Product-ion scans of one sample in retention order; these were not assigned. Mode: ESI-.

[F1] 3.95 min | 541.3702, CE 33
strong (>30%): 59.0138 78.9590 202.0788 203.0861 467.3421
medium (5-30%): 61.9885 201.0709 241.2165 242.2211 466.3247
weak (<5%): 51.9266 107.8583 357.3796 378.2502

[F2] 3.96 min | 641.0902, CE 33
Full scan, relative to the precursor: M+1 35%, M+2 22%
strong (>30%): 202.0788 203.0862
medium (5-30%): 94.9971 543.0576 641.0927
weak (<5%): 62.0292 105.0179 133.0117 173.0259 193.0167 201.0726 313.1995

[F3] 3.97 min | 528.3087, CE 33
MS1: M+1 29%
strong (>30%): 202.0788 203.0865
medium (5-30%): 61.9884 78.9592 332.2679
weak (<5%): 201.0729 202.1028 331.2627

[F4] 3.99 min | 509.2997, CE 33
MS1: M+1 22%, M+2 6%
strong (>30%): 202.0788 203.0865
medium (5-30%): 201.0709
weak (<5%): 129.0260

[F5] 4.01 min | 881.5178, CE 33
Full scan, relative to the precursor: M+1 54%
strong (>30%): 202.0788 203.0866
medium (5-30%): 78.9591 201.0712 241.0123 255.2337 303.2341 881.5242
weak (<5%): 61.9886 67.0206 96.9701 102.8876 152.9955 229.1025 279.2329 607.5773 739.1793

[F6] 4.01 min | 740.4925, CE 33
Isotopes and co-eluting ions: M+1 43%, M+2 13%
strong (>30%): 61.9883 202.0788 203.0865 740.4906
medium (5-30%): 121.0293 165.0191 201.0711
weak (<5%): 75.0026 443.4335 497.0331 607.5601

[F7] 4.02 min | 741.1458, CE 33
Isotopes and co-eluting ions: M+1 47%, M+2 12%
strong (>30%): 61.9884 121.0294 165.0192 202.0788 203.0866 741.1440
medium (5-30%): 357.0620
weak (<5%): 201.0705 202.1027 313.0756

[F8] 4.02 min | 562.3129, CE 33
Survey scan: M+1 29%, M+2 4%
strong (>30%): 202.0788 203.0869 283.2647 480.3080 562.3119
medium (5-30%): 78.9592 196.0390
weak (<5%): 91.0242 171.8105 201.0711 202.0541 217.8877 246.0886 287.0457

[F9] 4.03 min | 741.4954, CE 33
strong (>30%): 61.9884 121.0295 202.0788 203.0866
medium (5-30%): 165.0193 741.4948
weak (<5%): 164.1842 176.2041 201.0721 202.0541 202.1032 225.0574 357.0635 476.8761 541.1512 551.0621 725.0856

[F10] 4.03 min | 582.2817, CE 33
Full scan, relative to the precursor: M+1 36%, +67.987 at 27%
strong (>30%): 202.0788 203.0865
medium (5-30%): 303.2343 500.2769 508.3366 582.2794
weak (<5%): 61.9884 97.8889 202.1035 283.2646

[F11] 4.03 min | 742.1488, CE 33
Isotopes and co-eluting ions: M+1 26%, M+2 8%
strong (>30%): 202.0788 203.0865
medium (5-30%): 61.9883 121.0298 122.0332 165.0195 742.1499
weak (<5%): 63.0098 164.1591 201.0700 202.0540 202.1033 607.5084

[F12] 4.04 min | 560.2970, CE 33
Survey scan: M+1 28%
strong (>30%): 202.0788 203.0864 281.2486
medium (5-30%): 478.2936 560.2932
weak (<5%): 62.0917 78.9591 201.0737 320.9293

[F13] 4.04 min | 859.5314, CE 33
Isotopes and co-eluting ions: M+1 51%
strong (>30%): 202.0788 203.0863
medium (5-30%): 78.9592
weak (<5%): 75.9846 127.0450 146.9664 152.9958 184.9733 201.0717 255.2315 256.2354 394.1531 518.3106

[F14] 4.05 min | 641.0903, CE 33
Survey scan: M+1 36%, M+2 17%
strong (>30%): 202.0788 203.0864
medium (5-30%): 94.9971 105.0185 543.0559
weak (<5%): 96.9928 120.9634 173.0252 201.0713 202.0585 641.0869

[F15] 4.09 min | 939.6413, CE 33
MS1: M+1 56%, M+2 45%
strong (>30%): 202.0788 203.0866
medium (5-30%): 939.6431
weak (<5%): 231.0849 378.2563 450.7219 519.1730

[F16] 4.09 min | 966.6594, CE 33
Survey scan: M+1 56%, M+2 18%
strong (>30%): 61.9884
medium (5-30%): 202.0788 203.0864
weak (<5%): 966.6682

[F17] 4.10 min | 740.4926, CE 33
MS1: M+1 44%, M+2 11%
strong (>30%): 61.9883 202.0788 203.0863
medium (5-30%): 201.0694 740.4881
weak (<5%): 218.8247 251.2430 465.7466 643.0596

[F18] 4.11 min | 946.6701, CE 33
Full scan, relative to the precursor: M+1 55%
strong (>30%): 202.0788 203.0867
weak (<5%): 200.0236 200.0480 201.0725 352.1937

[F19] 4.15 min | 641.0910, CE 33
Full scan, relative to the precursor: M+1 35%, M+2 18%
strong (>30%): 202.0788 203.0865
medium (5-30%): 93.0013 94.9972 201.0712 543.0597 641.0930
weak (<5%): 61.0489 61.8925 105.0172 173.0260 202.0544 207.9788 561.0634 562.4216

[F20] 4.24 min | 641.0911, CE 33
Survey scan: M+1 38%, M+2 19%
strong (>30%): 202.0788 203.0865
medium (5-30%): 94.9971 201.0701 202.0546 543.0549 641.0946
weak (<5%): 68.9686 73.0807 74.0862 96.9933 105.0182 133.0134 173.0253 242.0221

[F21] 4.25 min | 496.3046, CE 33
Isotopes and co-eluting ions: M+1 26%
strong (>30%): 202.0788 203.0866
medium (5-30%): 253.2526 299.2601 496.3052
weak (<5%): 59.0138 201.0714

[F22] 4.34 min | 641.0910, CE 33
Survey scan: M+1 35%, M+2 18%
strong (>30%): 202.0788 203.0866
medium (5-30%): 94.9973 543.0552 641.0924
weak (<5%): 61.9885 96.9931 104.1243 105.0180 173.0257 201.0710

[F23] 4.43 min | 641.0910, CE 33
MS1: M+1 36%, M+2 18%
strong (>30%): 202.0788 203.0864
medium (5-30%): 94.9972 543.0583 641.0855
weak (<5%): 54.9529 89.0808 95.0037 96.9930 105.0183 201.0710 345.7361 389.9485

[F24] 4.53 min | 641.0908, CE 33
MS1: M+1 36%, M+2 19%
strong (>30%): 202.0788 203.0864
medium (5-30%): 94.9972 201.0706 543.0556 641.0873
weak (<5%): 55.0121 85.8796 105.0180 108.0387 133.9889 152.0006 173.0255 312.0457 335.1134 634.6136

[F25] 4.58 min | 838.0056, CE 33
strong (>30%): 202.0788 203.0865
medium (5-30%): 201.0709
weak (<5%): 202.0540 202.1036 298.9136 425.0921 437.2272 570.5007 607.5082

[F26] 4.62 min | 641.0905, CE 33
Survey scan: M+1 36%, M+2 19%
strong (>30%): 202.0788 203.0866
medium (5-30%): 94.9969 201.0707 543.0550
weak (<5%): 105.0179 173.0257 202.0538 258.7583 343.3225 625.0558 641.0915

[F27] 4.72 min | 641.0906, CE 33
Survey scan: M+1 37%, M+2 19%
strong (>30%): 202.0788 203.0862
medium (5-30%): 94.9968 543.0548 641.0869
weak (<5%): 62.0921 105.0179 162.0634 173.0262 201.0715 202.1031 561.0635 607.5370 625.0579

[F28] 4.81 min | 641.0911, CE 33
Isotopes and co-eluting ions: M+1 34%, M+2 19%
strong (>30%): 202.0788 203.0865 543.0548
medium (5-30%): 94.9971 201.0716 641.0879
weak (<5%): 60.9271 86.8786 96.9935 141.9372 148.1855 173.0258 202.0556 473.7896 531.4764 554.3441

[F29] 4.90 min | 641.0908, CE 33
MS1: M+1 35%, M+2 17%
strong (>30%): 202.0788 203.0864
medium (5-30%): 94.9967 105.0177 201.0723 543.0580
weak (<5%): 96.9936 226.0028 625.0639 641.0913

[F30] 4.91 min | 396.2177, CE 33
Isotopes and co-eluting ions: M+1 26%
strong (>30%): 124.0770 202.0788 203.0864 396.2175
medium (5-30%): 245.1555
weak (<5%): 201.0725 202.0543 202.1032 327.1349 335.7593

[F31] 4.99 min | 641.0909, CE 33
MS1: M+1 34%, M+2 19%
strong (>30%): 202.0788 203.0868 543.0555
medium (5-30%): 94.9973 105.0178 641.0908
weak (<5%): 61.9884 88.0100 96.9930 105.0575 155.8235 201.0719 625.0576

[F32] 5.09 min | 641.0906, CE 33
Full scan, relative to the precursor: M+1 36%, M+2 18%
strong (>30%): 202.0788 203.0861
medium (5-30%): 94.9968 201.0713 543.0548 641.0895
weak (<5%): 105.0173 173.0257 202.0585 202.1029 320.3605 607.5125

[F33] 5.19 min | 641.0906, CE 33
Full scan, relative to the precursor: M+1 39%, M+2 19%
strong (>30%): 202.0788 203.0863
medium (5-30%): 94.9970 543.0582
weak (<5%): 59.0138 61.9889 105.0183 171.8704 173.0254 182.0379 201.0726 202.1031 467.6885 501.4531 607.5101 641.0915

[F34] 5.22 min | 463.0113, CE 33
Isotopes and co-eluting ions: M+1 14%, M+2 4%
strong (>30%): 202.0788 203.0865 217.0030
medium (5-30%): 59.0138 201.0710 299.0062 381.0125
weak (<5%): 59.0292 75.0290 88.0052 155.9459 174.9915 201.0259 262.0688 280.0013 452.5429

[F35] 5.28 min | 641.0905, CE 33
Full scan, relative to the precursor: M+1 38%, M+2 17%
strong (>30%): 202.0788 203.0869 543.0560
medium (5-30%): 94.9970 201.0715
weak (<5%): 93.8862 105.0183 157.8962 173.0258 244.8054 514.7761 641.0847

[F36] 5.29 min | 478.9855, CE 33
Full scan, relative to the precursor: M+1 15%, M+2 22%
strong (>30%): 202.0788 203.0863 217.0033
medium (5-30%): 59.0139 201.0256 201.0716 299.0067 381.0097
weak (<5%): 94.9398 174.9930 199.1191 283.0280 288.7087

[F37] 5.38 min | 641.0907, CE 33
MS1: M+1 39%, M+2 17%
strong (>30%): 202.0788 203.0863 543.0573
medium (5-30%): 94.9971 201.0701 641.0885
weak (<5%): 87.9318 105.0178 278.3083

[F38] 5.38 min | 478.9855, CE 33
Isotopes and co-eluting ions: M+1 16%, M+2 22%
strong (>30%): 202.0788 203.0864 217.0027
medium (5-30%): 59.0139 201.0710 202.1030 299.0073 381.0081
weak (<5%): 84.0478 110.9294 201.0255 217.0281

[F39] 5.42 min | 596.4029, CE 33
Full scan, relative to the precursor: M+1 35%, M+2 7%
strong (>30%): 202.0788 203.0865
medium (5-30%): 201.0709 596.4048
weak (<5%): 54.0344 61.9884 202.1030 216.0785

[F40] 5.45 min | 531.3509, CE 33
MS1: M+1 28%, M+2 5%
strong (>30%): 61.9884 202.0788 203.0867
medium (5-30%): 531.3516
weak (<5%): 148.1069 201.0704 202.0540 202.1031 474.4013

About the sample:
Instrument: Thermo Orbitrap Exploris 120
Run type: pooled QC
Sample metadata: chromatography: HILIC; ACQUITY UPLC BEH Amide (150 x 2.1 mm, 1.7 μm); material: Colon
Study: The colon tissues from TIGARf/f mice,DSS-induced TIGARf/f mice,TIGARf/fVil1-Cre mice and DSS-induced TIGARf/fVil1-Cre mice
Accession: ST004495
